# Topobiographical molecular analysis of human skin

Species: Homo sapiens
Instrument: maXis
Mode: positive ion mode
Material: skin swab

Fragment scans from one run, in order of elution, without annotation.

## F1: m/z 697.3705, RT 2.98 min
99.048 45
135.079 60
141.066 60
170.971 55
181.107 50
193.160 60
199.079 50
238.038 45
285.143 55
327.177 50
331.130 45
331.793 50
383.203 57
430.504 52
439.206 45
513.147 48
525.188 45
539.139 48
547.243 45
679.396 45
693.405 74
694.409 100

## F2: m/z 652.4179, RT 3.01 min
133.083 5
177.111 5
221.137 6
265.163 5
275.161 4
309.189 6
337.100 22
371.207 4
393.185 15
395.193 6
441.277 5
490.099 5
558.086 4
578.677 6
589.594 4
591.345 5
610.368 5
613.516 4
635.383 51
636.386 12
637.405 5
652.410 100

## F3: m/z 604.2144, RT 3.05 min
125.026 76
146.071 49
168.070 49
170.107 51
181.050 95
198.079 59
201.990 54
202.083 49
231.096 54
265.102 71
279.036 49
283.213 71
291.113 90
293.129 54
319.121 71
323.147 61
331.109 100
333.127 61
351.166 51
439.123 59
443.659 56
507.932 59

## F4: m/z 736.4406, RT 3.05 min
133.086 8
134.090 8
155.068 11
167.063 8
205.045 8
220.160 7
265.109 11
283.152 7
293.006 8
335.158 8
349.166 8
356.140 7
368.190 8
391.168 8
402.140 7
406.177 7
407.195 11
481.093 8
671.218 8
719.404 23
720.408 19
736.430 100

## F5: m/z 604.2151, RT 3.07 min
125.061 52
133.063 52
153.015 48
159.072 48
190.056 80
209.048 59
246.073 55
255.071 52
265.111 95
267.075 48
286.068 48
316.159 48
351.182 57
358.143 50
361.204 61
365.133 48
401.169 100
413.195 57
415.168 93
441.171 48
496.234 50
509.129 55

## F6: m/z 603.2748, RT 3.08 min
137.027 3
199.001 3
205.098 3
209.048 18
210.050 7
227.057 34
228.057 4
237.100 3
245.069 46
246.074 3
263.080 28
264.076 5
393.187 3
415.162 100
415.223 3
416.164 25
417.173 3
418.166 4
426.742 3
433.174 6
453.238 3
486.218 3

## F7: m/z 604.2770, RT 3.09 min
127.039 5
167.069 9
168.072 6
176.105 5
181.043 11
184.079 8
209.046 28
211.099 6
212.079 8
227.057 40
245.070 52
247.076 9
249.058 8
263.080 24
365.138 5
375.116 6
415.162 100
416.164 22
417.169 6
433.182 18
521.191 6
543.293 6

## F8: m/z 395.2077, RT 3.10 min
110.074 61
119.041 76
132.067 61
133.024 64
134.083 67
149.085 64
150.026 76
152.099 61
159.966 58
181.046 64
185.111 61
187.023 76
205.048 64
211.053 70
214.076 61
229.985 67
245.139 82
261.053 64
261.124 67
313.172 64
319.079 67
393.190 100

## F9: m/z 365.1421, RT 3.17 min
120.076 50
127.074 55
167.072 43
175.994 43
182.045 43
188.063 43
189.051 66
201.132 45
203.065 48
209.096 52
223.141 57
225.123 45
227.174 57
233.189 45
247.132 45
251.191 48
279.083 48
291.175 43
305.031 50
327.181 43
339.233 48
363.178 100

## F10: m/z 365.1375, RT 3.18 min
107.084 5
133.056 5
137.060 5
164.075 5
167.071 5
183.096 5
185.116 5
196.008 6
209.113 5
243.107 6
254.066 5
257.104 5
273.057 5
297.159 6
305.146 5
315.117 6
320.110 5
322.265 6
345.054 6
347.151 6
363.177 6
365.133 100

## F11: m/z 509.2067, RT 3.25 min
110.036 10
131.048 6
140.046 11
142.022 7
142.107 7
153.053 27
181.047 100
183.050 6
193.030 8
199.059 16
211.125 7
219.120 8
221.135 6
233.078 12
303.120 10
325.088 11
327.095 7
343.098 29
344.111 7
453.272 7
492.295 8
507.253 10

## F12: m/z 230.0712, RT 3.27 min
105.032 31
106.038 9
109.098 8
120.100 8
127.106 7
135.940 7
145.927 7
146.062 7
149.059 100
150.062 17
162.080 8
174.158 8
195.109 8
201.082 8
204.968 7
209.059 7
211.061 16
211.095 72
211.130 14
211.174 8
212.098 14
228.207 9

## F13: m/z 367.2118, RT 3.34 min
109.097 6
121.038 7
151.058 6
167.067 6
167.143 6
169.094 6
183.096 6
185.117 6
187.074 6
187.093 7
195.063 8
251.124 27
252.130 6
291.157 9
292.159 6
293.133 7
309.169 26
310.181 6
332.195 8
350.184 7
365.133 100
365.190 24

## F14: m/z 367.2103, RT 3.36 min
111.037 6
111.083 6
132.096 9
137.043 8
149.013 7
179.064 7
185.113 6
203.065 6
234.091 6
251.123 17
252.127 10
291.153 6
308.157 6
309.163 16
311.236 6
324.239 7
329.165 7
349.194 5
365.134 100
365.191 19
367.207 59

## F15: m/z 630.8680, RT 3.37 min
133.082 36
175.111 18
183.087 17
217.103 18
240.144 17
269.103 17
271.136 17
280.173 19
305.155 25
349.191 24
389.177 18
391.184 22
393.209 33
437.235 24
493.716 19
573.994 19
611.867 27
619.865 55
620.367 47
620.868 30
628.392 68
628.882 100

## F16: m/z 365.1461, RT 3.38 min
99.044 46
144.079 56
167.069 71
182.083 46
211.133 54
217.112 59
251.123 95
252.136 49
267.150 46
273.143 46
273.166 61
275.144 66
287.209 51
291.155 100
303.187 49
309.168 76
328.217 51
331.188 49
337.167 49
341.231 46
345.194 39
363.215 51

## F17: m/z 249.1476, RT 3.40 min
105.035 7
145.066 7
183.034 7
191.022 10
191.065 7
207.028 8
209.076 7
218.135 7
226.043 7
226.064 9
231.134 8
232.076 5
233.119 7
233.154 9
237.974 7
247.049 5
249.144 100

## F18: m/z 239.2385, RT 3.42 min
95.086 18
109.100 14
123.116 100
124.119 14
135.112 11
140.141 43
153.125 12
155.040 14
175.080 15
181.084 12
181.115 10
183.125 12
186.067 17
190.050 11
192.056 14
209.113 12
217.053 13
218.097 26
219.098 18
223.129 12
237.111 14

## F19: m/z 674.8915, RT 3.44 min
125.066 9
130.048 10
133.081 10
181.051 16
207.103 10
230.130 9
331.113 16
337.107 18
337.715 10
344.111 9
365.136 23
437.234 9
525.280 12
627.332 10
663.893 12
664.400 30
666.374 19
666.876 15
667.380 10
672.407 42
672.914 42
674.885 100

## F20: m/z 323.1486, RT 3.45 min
109.095 7
123.121 11
151.110 7
151.915 9
155.070 8
159.031 8
163.072 7
163.109 8
167.066 7
168.924 7
195.088 8
207.103 9
230.087 9
243.089 7
247.070 7
267.149 7
285.066 7
285.279 11
303.059 15
303.289 11
321.077 7
323.146 100

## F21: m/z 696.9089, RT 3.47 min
176.105 21
181.051 20
219.118 25
225.132 20
242.188 23
351.209 27
354.150 21
365.128 28
379.205 22
382.181 23
393.207 26
407.240 22
437.232 34
454.241 22
481.268 28
525.285 29
685.897 23
686.414 28
689.403 22
689.993 27
694.419 100
694.922 59

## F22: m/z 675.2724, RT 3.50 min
133.086 13
133.109 7
151.038 100
152.042 8
169.048 15
177.111 11
181.046 20
253.116 7
313.089 73
314.094 7
327.157 15
335.175 7
337.101 18
343.097 7
343.150 10
365.139 9
373.163 7
375.202 9
419.243 7
500.010 7
559.658 7
569.455 7

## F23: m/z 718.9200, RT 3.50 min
110.070 20
122.102 18
125.062 19
131.086 18
133.084 26
181.049 28
213.111 19
283.168 19
343.096 24
349.174 19
394.215 22
437.233 35
477.229 21
483.980 22
623.142 24
662.388 21
679.350 31
708.427 25
710.403 26
711.393 38
716.440 89
716.929 100

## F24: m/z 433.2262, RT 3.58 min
107.048 38
131.048 23
133.090 8
145.062 10
147.080 20
149.056 9
158.068 11
173.097 10
185.057 17
187.110 20
189.125 9
199.074 10
283.168 9
307.168 100
308.166 14
309.176 10
333.185 9
349.177 18
361.177 23
362.174 11
363.188 10
379.185 12

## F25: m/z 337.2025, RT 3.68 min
165.088 37
171.076 27
181.028 27
201.118 27
212.166 26
230.079 26
235.969 27
289.231 28
296.054 27
299.058 28
319.165 30
320.217 32
321.203 28
321.674 28
323.227 26
325.687 28
326.236 30
327.109 28
327.138 34
327.185 31
335.186 100
335.261 26

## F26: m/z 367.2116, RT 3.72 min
113.098 6
116.058 5
123.039 6
125.094 5
195.099 92
196.100 9
196.136 6
201.093 5
204.047 6
233.134 5
247.087 9
249.105 5
254.113 6
271.090 5
285.197 6
306.895 6
307.143 5
341.187 7
351.238 6
365.135 100
365.187 15
367.208 15

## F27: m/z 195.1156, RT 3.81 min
105.035 7
109.102 5
125.034 17
133.102 5
133.947 5
138.982 5
139.052 6
139.074 5
151.044 5
153.066 6
170.982 5
177.109 6
179.100 7
184.095 7
195.113 100

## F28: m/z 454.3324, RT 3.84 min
106.087 10
135.966 9
176.118 8
207.140 9
209.159 8
210.121 9
213.129 8
228.089 8
307.251 13
311.086 9
325.211 16
337.317 9
349.212 12
368.251 21
379.159 9
387.273 15
426.798 8
445.341 10
451.272 17
452.274 11
452.307 19
454.329 100

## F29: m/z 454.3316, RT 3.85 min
176.115 44
225.107 42
228.167 46
229.160 81
235.017 46
281.149 37
305.146 37
324.310 39
324.672 46
325.210 75
367.223 42
368.251 80
369.248 41
370.250 37
386.263 100
424.441 39
426.291 78
426.799 64
426.845 41
451.231 70
451.274 42
452.272 61

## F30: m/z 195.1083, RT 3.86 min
105.033 100
106.035 16
121.981 3
123.043 27
132.085 3
135.115 3
139.064 4
154.128 3
156.995 4
159.114 3
177.092 6
178.097 3
195.111 8

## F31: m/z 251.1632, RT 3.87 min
105.031 28
106.074 25
149.132 28
177.088 31
201.045 32
215.025 27
231.108 33
232.070 17
233.148 91
241.078 28
248.880 25
249.141 100

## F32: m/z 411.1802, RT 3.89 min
97.981 4
149.056 4
153.091 4
161.046 4
201.025 5
217.081 100
218.086 14
221.129 4
223.082 5
235.089 6
251.156 6
273.183 4
285.117 4
287.047 4
287.195 4
305.050 8
311.191 5
314.158 4
316.109 4
330.216 4
357.195 4
373.732 4

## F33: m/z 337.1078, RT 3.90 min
99.058 6
121.099 4
132.973 4
173.094 6
179.072 5
185.130 6
193.127 5
197.126 4
202.168 5
218.071 5
239.965 4
247.089 5
247.139 5
296.180 6
297.060 8
298.065 5
317.189 4
318.203 4
318.234 5
335.180 13
335.217 22
337.103 100

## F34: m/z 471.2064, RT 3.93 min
99.043 8
104.055 8
138.063 7
160.046 9
161.056 8
178.998 14
205.059 8
205.082 7
207.090 8
235.072 10
261.108 13
262.115 12
279.126 10
281.098 9
309.149 100
309.269 9
310.145 28
323.101 7
429.363 9
435.274 7
435.668 8
468.308 9

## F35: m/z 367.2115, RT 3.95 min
105.069 9
141.090 12
147.085 9
157.067 9
173.154 11
193.050 10
226.085 8
243.100 12
265.220 8
278.211 9
304.230 11
318.295 8
345.176 10
346.807 9
349.196 9
364.855 7
365.135 100
365.187 6
365.235 18

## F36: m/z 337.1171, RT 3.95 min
131.084 14
137.102 18
167.071 15
167.107 17
178.070 16
179.109 18
224.107 19
225.995 25
275.115 17
281.186 15
294.284 18
297.065 12
302.208 26
303.063 15
303.184 19
308.902 15
311.107 15
335.182 100
335.222 30

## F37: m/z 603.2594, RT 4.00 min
124.078 8
137.074 8
171.075 7
223.040 9
235.142 7
245.102 7
259.094 7
259.155 7
261.109 14
265.142 8
311.187 9
334.187 7
361.193 7
365.133 100
366.131 14
368.232 7
403.153 7
500.290 7
545.320 7
564.320 7
599.926 7
600.667 9

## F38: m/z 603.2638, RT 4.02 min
123.039 8
147.981 8
161.059 7
161.999 6
221.144 8
228.101 8
237.116 8
239.199 7
243.104 8
250.120 8
261.109 13
275.227 7
284.084 8
309.188 7
338.208 7
365.135 100
366.137 54
394.214 7
402.096 7
498.752 7
546.258 7
569.236 7

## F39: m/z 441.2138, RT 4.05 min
131.086 6
150.063 7
167.107 8
198.037 7
209.116 8
223.085 6
227.124 6
229.140 6
232.122 7
247.142 7
315.181 7
349.159 7
382.169 6
388.162 6
405.224 6
407.252 6
412.242 6
425.305 9
426.311 7
433.335 7
439.234 13
441.207 100

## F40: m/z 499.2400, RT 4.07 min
156.076 12
157.076 3
234.089 2
261.109 100
262.113 21
263.110 4
346.140 2
463.205 3

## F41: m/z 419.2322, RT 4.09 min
97.102 14
107.090 8
155.060 8
157.087 8
163.104 9
189.110 8
213.111 40
227.128 45
228.132 21
231.118 36
232.125 10
245.135 33
251.074 8
261.112 18
265.184 8
351.104 10
383.208 26
384.192 16
401.214 100
402.220 13
416.268 9
417.227 8

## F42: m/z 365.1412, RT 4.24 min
149.023 44
160.991 50
165.070 56
167.073 46
172.070 50
187.132 44
208.143 50
211.125 38
218.867 38
222.115 38
223.019 38
233.059 40
243.095 40
244.098 40
257.216 46
265.104 42
274.927 42
303.118 38
303.142 44
308.182 50
363.142 42
363.173 100

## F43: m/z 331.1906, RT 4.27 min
105.036 19
148.930 9
149.057 61
150.062 13
151.091 6
161.097 7
169.075 5
177.087 100
177.130 8
178.091 13
184.079 7
195.099 13
233.040 7
250.079 8
275.206 6
312.079 9
313.211 7
314.270 7
315.269 5
329.148 8
329.197 8

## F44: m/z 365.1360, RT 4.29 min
95.057 4
141.019 7
152.946 4
165.085 5
178.174 7
190.132 4
225.076 5
235.237 6
250.092 5
253.920 5
273.182 5
303.156 5
329.021 4
331.223 4
337.196 5
345.202 5
348.193 5
363.197 4
365.134 100

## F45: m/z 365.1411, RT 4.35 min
105.033 51
107.082 56
126.001 62
131.082 54
135.001 56
143.097 77
153.083 62
181.137 56
182.120 62
191.104 56
193.063 62
221.088 62
239.188 67
243.098 62
244.135 51
253.125 64
328.185 59
332.239 74
345.257 59
347.186 62
363.180 100
363.209 90

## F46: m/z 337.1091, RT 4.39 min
128.076 43
139.994 43
143.102 43
169.082 43
207.071 43
209.050 48
254.079 48
275.069 59
275.118 43
279.132 57
298.068 45
335.179 100
335.216 66

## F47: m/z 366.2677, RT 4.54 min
118.941 47
129.073 70
131.085 100
132.055 57
133.097 60
151.097 52
159.039 47
169.048 57
173.034 60
195.104 52
201.087 55
243.106 65
263.168 55
279.113 62
325.138 52
348.253 62

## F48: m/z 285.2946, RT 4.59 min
103.078 15
106.086 31
113.102 25
125.132 19
129.998 22
132.085 16
135.042 19
139.113 17
145.121 17
155.105 17
173.133 16
181.159 18
188.175 18
192.150 16
193.121 19
200.138 16
206.080 17
240.233 100
241.231 41
247.132 18
247.223 17
249.190 21

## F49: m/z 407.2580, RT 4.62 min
91.055 6
93.046 8
120.085 4
121.039 16
127.151 5
139.049 8
140.055 5
141.048 5
141.114 4
147.044 5
178.158 5
216.088 5
238.142 5
239.079 5
257.034 5
269.074 5
279.076 4
283.843 6
363.259 5
389.279 6
404.708 5
407.253 100

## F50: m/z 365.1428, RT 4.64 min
93.044 43
121.104 41
137.095 50
139.048 41
140.076 50
147.053 43
147.104 46
149.025 41
154.094 41
197.129 50
209.165 41
243.098 72
253.135 52
274.113 50
281.837 46
304.227 43
304.872 48
307.272 43
348.256 43
349.208 100
363.170 43
363.216 72

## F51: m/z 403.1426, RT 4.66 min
127.036 39
137.097 44
151.096 46
183.025 75
189.128 49
193.015 44
211.027 51
223.034 39
229.033 47
260.059 39
263.133 39
272.073 70
286.046 46
313.069 39
313.201 39
316.051 42
327.080 46
329.068 44
358.066 42
370.100 42
373.090 100
388.117 63

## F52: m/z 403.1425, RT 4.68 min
99.045 6
127.079 6
148.061 6
156.010 6
163.075 9
175.064 6
175.148 9
199.043 6
211.023 16
229.054 5
256.073 6
258.086 6
259.056 6
301.097 7
358.067 8
369.111 7
369.237 8
373.090 21
388.111 12
397.121 6
401.232 7
403.137 100

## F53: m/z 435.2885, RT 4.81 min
112.083 51
115.094 44
139.050 84
152.037 49
189.092 46
233.083 58
250.045 46
251.884 44
291.154 46
354.143 53
356.227 58
360.751 46
363.161 46
394.222 49
417.267 77
433.242 100

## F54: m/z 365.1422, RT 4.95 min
110.065 28
119.087 26
140.006 31
149.054 32
165.050 32
165.090 25
170.075 23
193.030 23
195.119 25
203.074 26
210.109 28
230.197 23
267.270 25
269.133 23
271.198 25
347.213 28
348.255 100
363.218 26

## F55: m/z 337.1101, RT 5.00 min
109.066 41
117.005 39
135.114 39
139.074 47
156.099 49
167.099 45
181.156 41
189.979 43
233.147 39
275.194 45
285.218 45
297.166 43
309.146 43
335.218 100

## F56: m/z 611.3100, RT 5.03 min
95.014 6
131.082 6
133.081 5
135.077 5
146.979 6
156.888 6
207.106 8
235.090 6
253.065 6
267.157 7
279.047 6
303.104 6
322.094 6
323.212 6
333.218 7
337.104 6
351.261 6
404.216 6
467.103 6
609.288 8
609.327 10
611.301 100

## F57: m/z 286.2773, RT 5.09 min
97.097 6
103.071 5
105.002 6
109.106 7
117.049 6
117.110 6
125.098 6
137.099 6
138.126 6
139.113 7
142.124 6
163.145 10
173.128 6
173.152 6
197.178 6
201.179 6
225.180 7
231.135 6
250.253 7
268.262 100
269.265 9
270.272 6

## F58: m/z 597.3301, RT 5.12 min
118.093 9
126.059 8
173.132 7
180.106 10
220.949 8
227.132 11
238.044 9
247.101 7
249.087 7
263.110 8
274.176 9
338.166 7
409.191 7
475.099 8
481.228 7
485.727 7
486.227 8
542.274 8
565.387 7
594.102 7
595.345 18
597.324 100

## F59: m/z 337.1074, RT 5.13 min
165.034 6
229.114 7
245.996 5
302.170 6
317.145 7
321.160 7
335.218 6
337.104 100

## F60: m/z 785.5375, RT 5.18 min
211.204 2
268.263 100
269.266 22
371.325 87
372.328 26
374.288 2
434.196 2
437.192 2
438.198 3

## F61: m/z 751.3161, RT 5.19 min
119.085 6
133.075 9
157.057 6
206.111 5
209.136 5
225.926 5
227.267 5
243.945 5
295.113 5
333.203 5
335.148 5
335.179 9
335.220 8
337.103 9
413.195 5
415.204 6
437.191 100
438.197 15
439.198 16
440.199 6
486.266 5
719.949 6

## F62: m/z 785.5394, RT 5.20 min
125.023 2
159.074 2
196.122 2
249.903 2
268.262 100
269.265 27
270.265 3
279.149 2
371.325 100
372.329 28
373.332 7
415.211 3
434.722 2
437.192 5
438.195 2
520.175 2
609.509 3

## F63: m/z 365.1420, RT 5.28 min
99.989 100
117.091 83
127.046 96
139.146 87
179.986 100
207.140 91
249.130 83
251.149 87
280.147 87
287.158 83
295.192 83
297.698 83
304.102 100
330.268 91
342.176 87
348.264 87
363.176 100
363.219 87
363.329 96
